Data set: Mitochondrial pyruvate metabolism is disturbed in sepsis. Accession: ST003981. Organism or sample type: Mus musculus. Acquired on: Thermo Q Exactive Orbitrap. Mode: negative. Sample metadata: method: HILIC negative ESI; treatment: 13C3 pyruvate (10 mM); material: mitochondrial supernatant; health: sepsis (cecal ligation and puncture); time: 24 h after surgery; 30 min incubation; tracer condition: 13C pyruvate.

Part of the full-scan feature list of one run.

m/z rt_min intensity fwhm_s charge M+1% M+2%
371.290 25.57 3.5e5 43 - - -
283.173 25.58 4.7e5 57 - - -
344.261 25.59 9.5e5 39 - - -
398.309 25.59 3.1e5 22 - - -
342.299 25.61 7.1e6 17 - - -
340.230 25.61 4.1e5 19 - - -
315.179 25.61 3.9e5 12 - - -
397.306 25.62 1.2e6 60 - - -
356.278 25.63 3.9e5 38 - - -
322.195 25.63 3.4e5 20 - - -
297.180 25.64 3.9e5 27 - - -
339.227 25.65 1.8e6 31 - - -
211.134 25.66 6.7e6 21 1 14 4
343.302 25.66 1.6e6 17 - - -
337.284 25.67 2.3e6 39 - - -
252.160 25.67 2.0e6 77 - - -
386.253 25.67 4.0e5 28 - - -
282.170 25.69 2.8e6 90 - - -
253.163 25.69 3.2e5 51 - - -
338.288 25.70 5.1e5 44 - - -
127.113 25.72 3.6e5 18 - - -
399.249 25.72 3.2e5 52 - - -
227.128 25.73 1.7e6 15 1 13 -
201.149 25.73 1.5e6 14 - - -
328.284 25.74 5.1e6 19 - - -
196.170 25.74 6.6e5 19 - - -
379.222 25.74 5.5e5 15 - - -
310.237 25.74 4.5e5 25 - - -
215.148 25.74 3.5e5 20 - - -
337.211 25.75 9.7e5 14 - - -
286.201 25.76 1.9e6 26 1 15 -
363.227 25.76 8.4e5 16 - - -
193.123 25.76 5.5e5 24 - - -
495.343 25.76 3.6e5 25 - - -
326.232 25.76 3.1e5 14 - - -
214.144 25.77 2.4e6 45 - - -
226.181 25.77 1.7e6 38 - - -
243.159 25.77 1.1e6 12 - - -
329.287 25.77 9.6e5 18 - - -
327.227 25.79 1.9e6 39 1 19 -
196.134 25.80 2.4e6 31 1 13 -
338.195 25.80 9.1e5 28 - - -
324.180 25.80 7.0e5 72 - - -
156.895 25.80 3.8e5 91 - - -
170.910 25.83 4.8e5 93 - - -
265.199 25.83 4.3e5 52 - - -
308.185 25.84 1.5e6 27 1 20 -
223.133 25.84 1.0e6 17 - - -
155.108 25.84 7.7e5 46 - - -
220.134 25.84 5.5e5 31 - - -
301.220 25.84 3.0e5 14 - - -
298.274 25.85 1.1e6 29 1 24 -
318.227 25.85 9.3e5 58 - - -
357.310 25.85 6.6e5 45 - - -
239.148 25.85 3.1e5 19 - - -
359.253 25.86 1.4e6 36 - - -
183.139 25.86 1.3e6 37 - - -
262.144 25.86 5.8e5 17 - - -
297.046 25.86 4.5e5 14 - - -
250.217 25.86 4.0e5 10 - - -
335.209 25.87 5.7e5 15 - - -
185.118 25.87 4.3e5 17 - - -
336.193 25.87 3.5e5 14 - - -
244.174 25.87 3.0e5 8 - - -
393.238 25.88 3.5e5 17 - - -
310.201 25.89 8.8e6 15 1 19 -
325.200 25.89 5.8e5 19 - - -
445.186 25.89 4.0e5 11 - - -
526.386 25.89 3.6e5 10 - - -
282.198 25.89 3.6e5 22 - - -
360.256 25.89 3.3e5 22 - - -
264.196 25.90 2.5e6 50 - - -
224.031 25.90 8.7e5 14 - - -
99.009 25.90 8.2e5 35 - - -
321.253 25.90 5.2e5 15 - - -
330.246 25.90 3.9e5 16 - - -
240.059 25.91 9.3e6 14 1 6 -
224.027 25.91 2.8e6 14 - - -
173.909 25.91 5.8e5 88 - - -
283.190 25.91 4.5e5 18 - - -
159.894 25.91 4.2e5 113 - - -
269.222 25.91 3.5e5 23 - - -
251.152 25.91 3.5e5 14 - - -
112.002 25.91 3.3e5 90 - - -
100.077 25.92 9.0e5 70 - - -
411.321 25.92 7.3e5 64 - - -
383.290 25.92 6.4e5 32 - - -
370.233 25.92 4.1e5 19 - - -
172.908 25.92 3.4e5 59 - - -
102.056 25.93 1.9e6 21 - - -
186.150 25.93 1.8e6 31 - - -
192.139 25.93 8.0e5 39 - - -
309.180 25.93 4.5e5 16 - - -
242.059 25.93 3.9e5 12 - - -
299.079 25.93 3.6e5 12 - - -
225.025 25.94 1.7e6 15 - - -
291.170 25.94 7.6e5 16 - - -
248.165 25.94 3.6e5 56 - - -
304.167 25.94 3.5e5 24 - - -
366.190 25.94 3.0e5 27 - - -
